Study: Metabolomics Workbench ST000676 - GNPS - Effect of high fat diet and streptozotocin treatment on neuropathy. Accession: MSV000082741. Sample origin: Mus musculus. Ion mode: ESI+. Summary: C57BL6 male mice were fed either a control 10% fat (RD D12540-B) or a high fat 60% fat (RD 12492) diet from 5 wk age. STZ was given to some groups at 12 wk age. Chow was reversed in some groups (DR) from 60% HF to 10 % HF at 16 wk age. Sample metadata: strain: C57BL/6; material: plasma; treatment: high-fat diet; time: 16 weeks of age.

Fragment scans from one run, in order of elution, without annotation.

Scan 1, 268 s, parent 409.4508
409.4510/999
149.0229/403
392.2874/376
150.0260/179
167.0332/58
280.1634/45
168.0365/31
279.1586/24
262.1506/16
113.1317/16
71.0874/15

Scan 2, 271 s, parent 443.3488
443.3423/999
426.3080/699
301.1423/300
408.2440/260
314.1761/155
361.3236/153
425.3346/135
426.3504/126
313.1787/116
177.0947/105
370.2616/94
328.2995/88
380.9351/71
205.0879/68
383.2940/57
205.1186/52
370.2477/51
296.9568/50
179.0751/49
151.0711/45
408.3966/44
383.1379/43
338.9437/40
338.9827/40
323.2227/39
149.0590/36
257.1112/35
137.1321/34

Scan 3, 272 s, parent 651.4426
651.4506/999
416.2559/283
198.0867/198
634.3122/133
219.1724/126
261.1112/114
634.4249/86
615.1649/47
578.2597/47
373.3296/35
634.4675/35
220.0836/31
633.1823/30
302.1450/27
578.2324/26
314.2737/25
413.2600/22
301.1430/20
522.1925/17
577.2293/16
372.3294/15
184.0722/14
634.3716/13
130.0271/12
261.1611/12
634.5663/11
633.4727/11
616.3846/11

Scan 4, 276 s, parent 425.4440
88.1134/999
425.4433/572
407.3776/158
407.2765/61
102.1265/43
88.0768/42
407.2439/36
324.3270/32
313.1889/32
161.1321/31

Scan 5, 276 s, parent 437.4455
377.1250/999
420.1649/532
261.0396/499
88.1115/422
437.4453/406
392.2948/323
420.3103/298
392.2779/232
149.0204/228
420.3329/213
217.0481/212
150.0258/207
100.1132/194
420.1899/179
350.3386/158
377.2928/139
303.1239/138
377.3095/110
279.0512/94
395.1327/90
420.1475/69
402.3425/68
215.1349/66
83.0885/62
167.0298/58
71.0892/48
396.1004/45
160.9897/43

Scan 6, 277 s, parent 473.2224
417.1581/999
473.2200/488
361.0955/127
147.0201/113
305.0330/63
229.0019/52
165.0302/49
210.9897/41
147.1166/36

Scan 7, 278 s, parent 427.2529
427.2499/999
178.9994/131
247.0627/102
164.9843/82
410.4101/50
261.0762/35
410.2889/31
383.1828/28
329.1454/23
194.9957/18
185.1152/16
105.0266/13
195.0038/12
192.9809/11
149.0207/11
180.9753/10
263.0640/10
88.1096/10
338.9767/9
176.9836/9
263.0486/8
129.0588/7
88.1175/7
392.3718/7
301.1502/6

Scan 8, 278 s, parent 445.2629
427.2481/999
427.3521/170
179.0014/147
167.0710/109
428.3739/108
247.0649/97
312.2971/94
164.9855/71
338.9126/71
186.1127/70
167.1516/55
137.0648/40
151.0680/39
191.1048/35
59.0625/32

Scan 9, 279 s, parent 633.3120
633.3104/999
616.1731/810
571.1779/196
577.2460/177
498.1523/136
555.1442/54
615.1577/40
560.1439/34
615.1860/30
335.1865/29
557.1680/28

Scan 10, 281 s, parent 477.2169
417.1590/999
335.1765/600
361.0959/430
279.1143/300
271.2058/187
305.0344/160
223.0520/157
215.1434/108
477.2171/80
243.1745/44
213.1633/39

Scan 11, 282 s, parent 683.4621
623.3151/999
683.4680/209
567.2559/208
511.1908/200
622.3062/163
510.1865/124
566.2537/88
643.2911/66
621.3188/38
336.1788/37
509.1843/32

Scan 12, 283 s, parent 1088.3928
616.1735/999
1088.3926/539
644.2876/96
468.2426/76
643.2932/65
467.2521/49
